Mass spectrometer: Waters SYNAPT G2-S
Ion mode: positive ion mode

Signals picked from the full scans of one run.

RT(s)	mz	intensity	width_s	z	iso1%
477	586.3582	7.8e3	21	2	59
477	564.8470	5.1e3	21	2	45
477	652.3982	3.7e3	17	-	-
477	561.8678	2.1e3	22	-	-
477	747.4605	1.9e3	43	-	-
482	476.2944	1.9e4	12	-	-
482	498.3070	1.8e4	21	2	47
482	520.3197	1.2e4	21	2	56
482	681.4195	7.3e3	24	2	74
482	703.4319	4.2e3	21	-	-
482	100.9571	3.8e3	176	-	-
482	476.6168	3.7e3	17	3	75
482	506.2967	3.3e3	26	-	-
482	623.3770	2.8e3	16	-	-
482	359.2202	1.8e3	25	-	-
486	615.3807	2.2e4	21	2	69
486	454.2817	1.7e4	26	-	-
486	593.8689	1.6e4	12	-	-
486	637.3924	1.5e4	21	2	66
486	590.8889	7.9e3	12	-	-
486	659.9079	6.6e3	24	-	-
486	525.3134	6.0e3	38	3	87
486	612.9017	4.9e3	21	-	-
486	601.3556	4.3e3	21	-	-
486	540.3248	3.8e3	12	-	-
486	604.3908	3.8e3	21	-	-
486	634.9151	3.4e3	26	-	-
486	554.9975	3.2e3	33	-	-
486	626.4021	2.6e3	24	2	51
486	598.6895	1.7e3	33	-	-
489	549.3402	4.1e4	21	2	54
489	571.3541	3.0e4	16	2	59
489	710.4401	1.3e4	21	1	37
489	495.9648	8.6e3	21	3	92
489	466.6142	8.2e3	21	3	84
489	481.6241	8.1e3	24	-	-
489	546.8631	7.1e3	12	-	-
489	510.6402	6.5e3	17	3	84
489	579.3435	6.1e3	12	-	-
489	732.9538	5.6e3	21	2	58
489	754.4662	4.8e3	17	-	-
489	588.6873	4.6e3	38	3	91
489	574.0120	4.4e3	38	3	92
489	696.4217	3.3e3	21	-	-
489	618.3717	3.0e3	29	-	-
489	792.5578	2.3e3	21	-	-
494	483.3025	4.3e4	14	-	-
494	505.3147	4.2e4	26	-	-
494	644.4012	3.9e4	14	2	70
494	527.3282	3.3e4	26	2	56
494	666.4146	2.4e4	17	2	69
494	688.4273	1.6e4	12	2	67
494	529.9875	1.3e4	21	3	80
494	544.6638	1.1e4	14	3	81
494	451.9392	7.5e3	21	-	-
494	559.3390	6.8e3	16	3	93
494	663.9366	6.7e3	38	-	-
494	611.3919	6.2e3	29	-	-
494	633.4101	5.6e3	26	-	-
494	685.9489	4.8e3	26	-	-
494	655.4221	4.5e3	17	-	-
494	674.9048	3.3e3	21	-	-
494	603.3615	2.9e3	34	-	-
498	600.3753	6.1e4	21	2	63
498	622.3878	4.5e4	17	2	67
498	500.6369	1.8e4	21	3	63
498	739.4611	1.8e4	21	2	70
498	608.3665	1.6e4	14	-	-
498	259.1679	1.4e4	17	-	-
498	515.3125	1.3e4	21	-	-
498	761.4748	1.1e4	21	2	75
498	518.3248	9.2e3	17	-	-
498	783.4887	8.1e3	25	-	-
498	593.6946	8.0e3	30	-	-
498	630.3759	7.5e3	21	-	-
498	567.3701	7.1e3	21	-	-
498	736.9832	6.1e3	25	-	-
498	608.0342	5.4e3	33	-	-
498	725.4387	4.9e3	17	2	74
498	606.3832	4.0e3	37	-	-
498	622.7092	3.8e3	33	3	94
498	584.0137	2.1e3	34	-	-
503	534.3359	7.7e4	14	-	-
503	556.3491	7.1e4	22	-	-
503	578.3619	6.1e4	12	2	61
503	673.4219	5.3e4	14	2	70
503	695.4346	3.6e4	22	2	69
503	717.4482	2.1e4	26	2	74
503	670.9441	1.5e4	17	-	-
503	485.9613	1.5e4	21	3	61
503	549.6691	1.4e4	22	-	-
503	564.0098	1.2e4	22	-	-
503	692.9563	1.0e4	26	-	-
503	578.6841	9.0e3	38	3	83
503	812.5035	7.6e3	39	-	-
503	562.3567	5.9e3	21	-	-
503	447.2624	2.7e3	21	-	-
503	727.4441	2.3e3	26	-	-
503	771.4712	1.9e3	51	-	-
507	494.3233	1.3e5	17	1	25
